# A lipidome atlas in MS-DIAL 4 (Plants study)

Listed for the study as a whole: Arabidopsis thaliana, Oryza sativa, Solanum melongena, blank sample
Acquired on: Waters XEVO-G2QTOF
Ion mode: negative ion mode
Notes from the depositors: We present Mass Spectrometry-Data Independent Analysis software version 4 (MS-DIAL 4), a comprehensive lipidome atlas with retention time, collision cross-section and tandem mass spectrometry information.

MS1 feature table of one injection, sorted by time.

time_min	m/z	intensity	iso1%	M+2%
2.98	889.5507	3.8e2	-	-
2.98	1064.5740	3.6e2	-	-
2.98	123.0535	3.0e2	-	-
2.98	144.8860	2.7e2	-	-
2.99	904.4298	3.2e2	-	-
2.99	102.9344	2.8e2	-	-
2.99	874.5377	2.8e2	-	-
2.99	865.5335	2.5e2	-	-
3.00	947.4866	8.2e2	-	-
3.00	829.5288	3.6e2	-	-
3.00	142.8795	2.8e2	-	-
3.01	787.5040	6.4e2	-	-
3.01	905.5113	3.1e2	-	-
3.01	840.5406	3.1e2	-	-
3.02	789.5179	5.1e2	-	-
3.02	788.4957	3.2e2	-	-
3.02	693.4479	6.5e2	62	-
3.02	903.5058	3.8e2	-	-
3.02	875.5375	2.7e2	-	-
3.03	920.5841	6.3e2	48	-
3.03	115.9217	3.2e2	-	-
3.03	410.1791	3.0e2	-	-
3.03	671.4629	6.8e2	-	-
3.04	257.8218	7.4e2	-	-
3.04	898.5762	6.9e2	-	-
3.04	900.5860	2.4e2	-	-
3.04	197.8063	7.9e2	-	-
3.04	947.6119	7.3e2	-	-
3.04	123.0565	3.2e2	-	-
3.05	695.4633	7.3e2	-	-
3.05	144.9261	7.0e2	-	-
3.05	697.4866	3.4e2	-	-
3.05	901.5917	3.2e2	-	-
3.05	124.0522	3.2e2	-	-
3.05	787.5131	3.2e2	-	-
3.05	936.5891	3.0e2	-	-
3.05	761.5019	2.9e2	-	-
3.05	757.4788	4.4e2	-	-
3.05	142.8812	3.3e2	-	-
3.05	137.0099	2.8e2	-	-
3.05	1060.5808	2.6e2	-	-
3.06	777.4990	4.5e2	-	-
3.06	948.6175	4.2e2	-	-
3.06	195.8139	4.9e2	-	-
3.06	257.8187	4.7e2	-	-
3.06	920.5971	3.0e2	80	-
3.07	101.9343	6.3e2	-	-
3.07	930.6087	3.4e2	-	-
3.07	148.0493	2.4e2	-	-
3.08	144.8849	3.8e2	-	-
3.08	870.5450	3.0e2	-	-
3.08	759.4804	3.0e2	-	-
3.08	125.0378	2.6e2	-	-
3.08	671.4741	5.4e2	-	-
3.08	645.4211	4.8e2	-	-
3.09	195.8085	5.9e2	-	-
3.09	932.5907	3.8e2	-	-
3.09	669.4475	3.1e2	-	-
3.09	134.0346	2.7e2	-	-
3.09	145.9278	2.6e2	-	-
3.10	958.4955	5.0e2	-	-
3.10	199.8075	2.9e2	-	-
3.10	900.5635	2.7e2	-	-
3.11	900.5743	4.3e2	-	-
3.11	957.5165	3.3e2	-	-
3.11	945.5615	2.6e2	-	-
3.12	908.5876	6.0e2	-	-
3.12	926.5302	5.6e2	-	-
3.12	824.4753	4.9e2	-	-
3.12	839.4699	2.5e2	-	-
3.12	945.5819	2.8e2	-	-
3.13	824.5369	5.4e2	-	-
3.13	197.8098	5.1e2	-	-
3.13	245.9488	2.4e2	-	-
3.14	353.0824	2.8e2	-	-
3.15	371.3179	6.0e2	-	-
3.15	221.8438	4.8e2	-	-
3.15	134.0366	2.5e2	-	-
3.15	926.5176	7.0e2	-	-
3.15	838.5357	4.8e2	-	-
3.15	124.0503	3.5e2	-	-
3.15	853.5240	6.5e2	-	-
3.15	801.4936	6.3e2	-	-
3.15	788.5144	5.3e2	-	-
3.15	829.5188	4.6e2	-	-
3.15	144.8794	3.7e2	-	-
3.15	259.8183	2.9e2	-	-
3.16	853.5372	5.7e2	-	-
3.16	125.0339	2.4e2	-	-
3.17	825.4949	7.8e2	-	-
3.17	735.4830	2.8e2	-	-
3.17	150.0665	2.7e2	-	-
3.17	634.4474	2.6e2	-	-
3.18	874.5847	4.3e2	-	-
3.18	116.9281	3.3e2	-	-
3.18	946.5978	3.0e2	-	-
3.19	828.4884	6.1e2	-	-
3.19	968.5173	2.8e2	-	-
3.19	134.0394	2.5e2	-	-
3.19	145.9270	2.5e2	-	-
